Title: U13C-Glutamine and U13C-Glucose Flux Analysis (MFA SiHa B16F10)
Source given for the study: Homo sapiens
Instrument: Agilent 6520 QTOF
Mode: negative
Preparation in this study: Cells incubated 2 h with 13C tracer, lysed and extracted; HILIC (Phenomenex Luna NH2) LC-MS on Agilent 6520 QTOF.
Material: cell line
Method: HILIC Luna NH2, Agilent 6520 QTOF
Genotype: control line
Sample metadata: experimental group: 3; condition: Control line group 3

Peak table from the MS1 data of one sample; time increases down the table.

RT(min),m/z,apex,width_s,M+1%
3.56,308.187,1.3e3,17,-
3.56,290.054,1.2e3,8,-
3.58,475.133,1.7e3,45,-
3.58,791.543,1.7e3,41,-
3.58,617.460,1.1e3,5,-
3.58,708.485,1.0e3,21,-
3.60,825.557,2.1e3,45,-
3.60,413.125,1.5e3,36,-
3.60,275.106,1.3e3,55,-
3.60,688.505,1.2e3,20,-
3.61,328.236,2.8e3,20,-
3.61,739.520,2.6e3,75,-
3.61,463.325,2.3e3,20,-
3.61,311.294,2.2e3,21,33
3.61,514.317,2.0e3,19,-
3.61,337.310,1.4e3,18,-
3.63,371.146,3.1e3,19,-
3.63,307.264,1.8e3,20,-
3.63,515.328,1.7e3,12,-
3.63,616.469,1.7e3,25,-
3.63,813.560,1.2e3,22,-
3.63,419.152,1.1e3,53,-
3.63,433.143,1.0e3,8,-
3.65,201.023,1.7e3,13,-
3.65,377.229,1.6e3,17,-
3.65,489.312,1.5e3,23,-
3.65,331.265,1.5e3,30,-
3.65,466.323,1.1e3,24,-
3.65,707.483,1.1e3,18,-
3.65,491.328,1.1e3,17,-
3.65,235.180,1.0e3,15,-
3.66,553.188,2.5e3,68,-
3.66,309.279,2.4e3,19,-
3.66,121.030,1.7e3,20,-
3.66,495.355,1.5e3,10,-
3.66,330.253,1.1e3,15,-
3.68,217.034,3.0e3,21,-
3.68,230.995,2.8e3,16,-
3.68,832.651,2.3e3,26,-
3.68,833.621,2.2e3,21,-
3.68,780.550,2.0e3,27,59
3.68,290.055,1.1e3,6,-
3.70,241.072,1.9e3,15,-
3.70,813.548,1.5e3,27,-
3.70,707.490,1.2e3,29,-
3.70,339.325,1.2e3,22,-
3.70,380.253,1.0e3,16,-
3.71,469.114,1.3e3,59,-
3.71,660.460,1.3e3,25,-
3.71,271.228,1.2e3,24,-
3.71,435.299,1.2e3,7,-
3.71,714.507,1.1e3,20,-
3.71,807.579,1.0e3,14,59
3.73,301.216,2.8e3,21,-
3.73,470.350,2.6e3,19,-
3.73,280.236,1.3e3,19,-
3.73,344.140,9.9e2,10,-
3.75,146.028,1.9e3,118,-
3.75,222.048,1.4e3,10,-
3.75,352.221,1.1e3,15,-
3.75,226.074,1.1e3,11,-
3.75,495.348,1.0e3,5,-
3.76,765.551,2.7e3,15,-
3.76,859.613,2.3e3,15,-
3.76,267.233,1.8e3,23,-
3.76,834.641,1.6e3,8,48
3.76,740.527,1.5e3,56,-
3.76,60.045,1.2e3,77,-
3.76,486.281,1.2e3,21,-
3.76,461.311,1.2e3,21,-
3.76,334.145,1.0e3,54,-
3.78,371.143,3.1e3,5,-
3.78,724.506,2.4e3,43,-
3.78,687.491,1.7e3,10,-
3.78,465.313,1.5e3,20,-
3.78,561.196,1.3e3,41,-
3.78,515.318,1.1e3,12,-
3.78,364.978,1.0e3,24,-
3.80,370.134,1.4e3,11,-
3.80,757.551,1.2e3,28,-
3.80,744.513,1.1e3,6,-
3.81,199.079,1.2e3,29,-
3.81,286.103,1.1e3,42,-
3.83,243.070,1.7e3,17,-
3.83,766.550,1.4e3,5,-
3.83,228.066,1.3e3,23,-
3.83,170.079,1.2e3,33,-
3.83,399.217,1.1e3,15,-
3.83,835.660,1.1e3,21,-
3.83,568.206,1.0e3,10,-
3.83,148.048,1.0e3,16,-
3.85,759.563,2.4e3,12,-
3.85,475.130,2.0e3,14,-
3.85,729.530,1.3e3,16,-
3.85,235.179,1.2e3,23,-
3.86,839.562,1.8e3,40,-
3.86,439.300,1.8e3,20,-
3.86,171.138,1.0e3,20,-
3.88,371.143,3.2e3,5,-
3.88,351.220,3.1e3,22,-
3.88,758.573,3.0e3,27,-
3.88,829.641,1.6e3,5,57
3.88,804.564,1.6e3,49,-
3.88,245.097,1.6e3,8,-
3.88,343.158,1.2e3,9,-
3.88,892.622,1.1e3,22,-
3.90,814.559,2.7e3,34,-
3.90,217.035,2.5e3,34,-
3.90,728.525,1.9e3,27,-
3.90,909.617,1.6e3,10,-
3.90,781.562,1.3e3,16,-
3.90,351.126,1.2e3,17,-
3.90,213.087,1.1e3,7,-
3.90,121.032,9.9e2,14,-
3.91,227.098,3.0e3,20,-
3.91,555.272,2.1e3,23,-
3.91,834.653,1.8e3,20,-
3.91,687.481,1.7e3,23,-
3.91,356.172,1.6e3,15,-
3.91,284.167,1.2e3,11,-
3.91,413.286,1.2e3,5,-
3.91,704.579,1.1e3,17,-
3.93,482.172,3.0e3,25,-
3.93,228.204,2.4e3,25,27
3.93,297.243,2.2e3,24,27
3.93,214.095,2.2e3,30,-
3.93,406.156,2.0e3,9,-
3.93,226.019,1.9e3,16,-
3.93,815.572,1.4e3,10,-
3.93,853.565,1.1e3,26,-
3.93,291.101,1.1e3,14,-
3.95,150.933,1.1e3,115,-
3.96,404.140,1.8e3,60,-
3.96,910.575,1.7e3,8,-
3.96,120.040,1.7e3,80,-
3.96,713.496,1.3e3,44,-
3.96,92.122,1.3e3,29,-
3.96,704.571,1.2e3,29,-
3.98,182.075,2.0e3,42,-
3.98,413.282,1.7e3,16,-
3.98,298.151,1.5e3,10,-
3.98,345.119,1.1e3,9,-
3.98,407.147,1.0e3,25,-
3.98,533.288,1.0e3,25,-
3.98,557.287,1.0e3,20,-
4.00,101.025,2.0e3,57,-
4.01,90.021,2.3e3,56,-
4.01,243.067,2.2e3,15,-
4.01,353.049,2.1e3,26,-
4.01,255.088,1.7e3,13,-
4.01,725.505,1.2e3,11,-
4.03,712.491,2.7e3,33,-
4.03,560.207,1.6e3,85,-
4.03,208.072,1.3e3,18,-
4.03,209.069,1.0e3,21,-
4.05,371.147,2.9e3,14,-
4.05,566.203,2.1e3,92,-
4.05,907.531,1.1e3,27,74
4.05,275.104,1.1e3,11,-
4.06,220.051,2.9e3,111,-
4.06,180.062,2.9e3,47,-
4.06,367.356,1.6e3,24,-
4.06,759.551,1.2e3,11,-
4.06,222.049,1.2e3,32,-
4.06,741.534,1.1e3,31,-
4.06,228.067,1.0e3,14,-
4.06,221.186,1.0e3,55,-
4.08,910.554,3.0e3,26,-
4.08,117.037,2.4e3,57,-
4.08,893.561,2.0e3,26,-
4.08,186.079,1.4e3,32,-
4.08,568.214,1.1e3,23,-
4.10,213.185,1.9e3,33,-
4.10,214.092,1.7e3,10,-
4.10,114.031,1.7e3,29,-
4.10,507.274,1.4e3,26,-
4.10,569.209,1.3e3,40,-
4.10,447.140,1.2e3,22,-
4.11,760.583,1.5e3,34,-
4.13,737.518,2.6e3,5,-
4.13,91.032,1.9e3,59,-
4.15,299.125,2.8e3,8,-
4.15,166.061,1.9e3,33,-
4.15,366.029,1.6e3,36,-
4.15,381.078,1.6e3,10,-
4.15,898.576,1.4e3,18,-
4.15,403.136,1.4e3,20,-
4.15,188.987,1.3e3,21,-
4.15,821.578,1.3e3,6,-
4.15,561.208,1.2e3,14,-
4.15,343.159,1.1e3,13,-
4.16,122.045,1.7e3,46,-
4.16,827.574,1.4e3,35,-
4.16,831.506,1.1e3,22,-
4.16,162.048,1.0e3,38,-
4.16,118.139,1.0e3,77,-
4.18,217.038,2.1e3,8,-
4.18,475.133,2.1e3,39,-
4.18,71.015,2.0e3,45,-
4.18,299.258,1.3e3,32,-
4.18,571.221,1.0e3,31,-
4.20,563.223,1.5e3,61,-
4.20,568.208,1.0e3,15,-
4.21,572.217,3.2e3,43,-
4.21,298.148,2.8e3,37,-
4.21,371.152,2.6e3,17,-
4.21,870.556,2.4e3,26,-
4.21,143.035,2.2e3,55,-
4.21,867.550,1.7e3,33,66
4.21,767.546,1.5e3,50,-
4.21,389.128,1.3e3,41,-
4.23,465.172,1.7e3,7,-
4.23,483.123,1.5e3,26,-
4.23,430.224,1.3e3,10,-
4.23,146.080,1.2e3,54,-
4.23,843.539,1.1e3,27,-
4.23,845.546,1.1e3,4,-
4.23,686.468,1.1e3,8,-
4.23,815.566,1.0e3,14,-
4.25,243.065,2.5e3,38,-
4.25,482.289,2.3e3,26,-
4.25,547.218,1.4e3,41,-
4.25,873.574,1.4e3,7,-
4.25,275.107,1.2e3,25,-
4.25,335.140,1.2e3,26,-
4.25,771.514,1.1e3,7,-
4.25,399.111,1.0e3,6,-
4.26,269.207,2.8e3,13,-
4.26,553.191,1.5e3,15,-
4.26,148.050,1.4e3,54,-
4.26,60.018,1.2e3,18,-
4.26,893.577,1.2e3,18,-
4.28,481.257,2.6e3,26,-
4.28,808.505,2.5e3,21,48
4.28,366.028,1.4e3,17,-
4.28,286.109,1.3e3,23,-
4.28,814.556,1.1e3,16,-
4.30,913.568,1.7e3,35,-
4.30,245.096,1.4e3,8,-
4.30,294.178,1.4e3,26,-
4.31,737.545,2.2e3,21,-
4.31,474.135,1.1e3,58,-
4.33,385.077,1.2e3,12,-
4.33,275.102,1.1e3,15,-
4.33,403.140,1.0e3,11,-
4.35,819.530,1.6e3,8,-
4.35,874.562,1.5e3,24,-
4.36,766.529,1.9e3,36,-
4.36,897.576,1.5e3,22,-
4.36,850.551,1.3e3,14,-
4.36,389.123,1.2e3,11,-
4.38,430.221,1.4e3,15,-
4.38,356.173,1.4e3,26,-
4.38,326.047,1.0e3,11,-
4.40,873.557,2.0e3,16,-
4.40,914.576,1.6e3,35,50
4.40,244.137,1.4e3,23,-
4.40,755.551,1.1e3,20,-
4.43,239.073,1.8e3,12,-
4.43,168.066,1.8e3,46,-
4.43,291.100,1.1e3,10,-
4.45,789.533,3.2e3,30,-
4.45,227.096,1.9e3,8,-
4.45,239.077,1.9e3,21,-
4.45,343.159,1.1e3,16,-
4.45,253.214,1.1e3,11,-
4.45,186.078,1.1e3,21,-
4.46,270.154,1.0e3,12,-
4.48,213.084,2.3e3,53,-
4.50,839.547,3.2e3,44,-
4.50,897.591,1.5e3,11,-
4.50,781.566,1.4e3,47,-
4.51,256.235,1.5e3,42,-
4.51,273.102,1.2e3,33,-
4.53,229.092,1.6e3,17,-
4.53,568.492,1.2e3,20,-
4.53,286.107,1.2e3,12,-
4.53,245.094,1.0e3,18,-
4.55,271.224,1.2e3,43,-
4.55,275.107,1.2e3,29,-
4.56,299.098,2.1e3,9,-
4.56,345.119,1.1e3,12,-
4.60,138.019,1.2e3,26,-
4.61,407.157,2.1e3,77,-
4.61,156.064,1.2e3,44,-
4.61,291.104,1.1e3,10,-
4.61,371.161,9.9e2,6,-
4.63,389.307,2.0e3,56,-
4.65,365.118,2.0e3,37,39
4.65,200.081,1.5e3,49,-
4.65,205.158,1.0e3,41,-
4.65,335.138,9.9e2,10,-
4.66,291.043,1.0e3,15,-
4.66,849.597,1.0e3,21,-
4.68,898.596,1.2e3,23,-
4.71,198.074,2.9e3,51,-
4.71,479.174,1.4e3,54,-
4.71,343.163,1.1e3,6,-
4.71,315.251,1.1e3,33,-
4.73,897.601,1.7e3,12,-
4.75,840.563,2.9e3,55,-
4.75,253.122,1.7e3,9,-
4.75,345.127,1.6e3,12,-
4.75,286.103,1.5e3,15,-
4.76,897.606,2.0e3,23,-
4.76,187.086,1.1e3,15,-
4.76,828.607,1.0e3,9,59
4.78,299.090,2.8e3,15,-
4.78,874.627,1.8e3,25,-
4.78,849.585,1.3e3,18,80
4.78,329.149,1.3e3,36,-
4.80,253.124,2.2e3,27,-
4.80,229.090,1.5e3,30,-
4.80,220.055,1.5e3,23,-
4.80,841.570,1.4e3,40,-
4.83,212.076,2.0e3,21,-
4.85,93.035,2.2e3,49,-
4.85,281.248,1.9e3,15,-
4.85,304.149,1.6e3,9,-
4.85,367.033,1.6e3,8,-
4.85,898.611,1.2e3,22,-
4.86,349.151,3.2e3,33,-
4.86,895.614,2.2e3,29,-
4.86,821.564,1.6e3,61,-
4.88,315.147,1.6e3,20,-
4.88,284.266,1.0e3,18,-
4.90,319.110,2.5e3,28,-
4.90,346.140,1.2e3,13,-
4.90,828.610,1.2e3,16,-
4.91,873.623,3.2e3,28,-
4.91,827.610,1.6e3,27,73
4.91,283.034,1.2e3,8,-
4.91,875.579,1.2e3,21,-
4.93,158.126,3.1e3,33,-
4.93,739.513,2.6e3,39,-
4.93,793.552,2.3e3,53,-
4.93,235.180,2.0e3,83,-
4.93,483.199,1.4e3,9,-
4.93,258.922,1.3e3,6,-
4.95,338.036,2.7e3,38,-
4.95,766.527,2.6e3,47,-
4.95,345.128,2.0e3,8,-
4.95,173.116,1.1e3,43,-
4.95,375.139,9.9e2,7,-
4.96,819.566,1.7e3,54,-
4.96,896.614,1.4e3,29,-
4.98,239.076,2.7e3,31,-
4.98,716.518,1.7e3,52,-
4.98,921.633,1.6e3,30,-
5.00,166.076,3.2e3,37,-
5.00,171.010,1.0e3,24,-
5.01,286.101,1.4e3,41,-
5.03,352.151,2.2e3,49,-
5.03,367.104,1.8e3,31,-
5.03,441.135,1.4e3,12,-
5.03,922.636,1.1e3,22,-
5.05,291.100,1.3e3,20,-
5.06,282.040,1.2e3,34,-
5.06,521.176,1.0e3,30,-
5.08,287.101,1.7e3,10,-
5.08,212.075,1.5e3,23,-
5.08,868.582,1.5e3,50,-
5.08,513.158,1.3e3,29,-
5.10,818.566,3.2e3,46,-
5.10,299.085,2.9e3,12,-
5.10,370.113,1.0e3,8,-
5.11,383.146,2.6e3,33,-
5.11,388.166,1.2e3,11,-
5.11,375.134,1.0e3,14,-
5.13,299.081,2.8e3,22,-
5.13,520.180,2.2e3,23,-
5.13,767.533,1.5e3,65,-
5.13,272.101,1.4e3,49,-
5.13,269.128,1.3e3,7,-
5.15,143.107,3.0e3,44,-
5.15,242.075,1.7e3,13,-
5.15,142.066,1.6e3,26,-
5.15,247.042,1.5e3,14,-
5.15,742.535,1.0e3,51,-
5.16,372.116,2.4e3,19,-
5.16,891.584,1.3e3,32,-
5.16,367.033,1.2e3,9,-
5.16,242.017,1.2e3,7,-
5.16,318.132,1.2e3,13,-
5.16,547.214,1.0e3,27,-
5.18,246.074,1.8e3,37,-
5.18,495.195,1.7e3,22,-
5.18,429.164,1.4e3,11,-
5.18,492.195,1.3e3,25,-
5.18,500.286,1.1e3,18,-
5.20,465.164,1.9e3,17,-
5.20,225.068,1.9e3,41,-
5.20,242.079,1.6e3,22,-
5.20,103.055,1.3e3,31,-
5.20,217.032,1.0e3,19,-
5.21,415.155,2.0e3,35,-
5.21,230.137,1.9e3,40,-
5.21,442.158,1.1e3,20,-
5.23,494.196,3.2e3,26,-
5.23,310.120,2.9e3,23,28
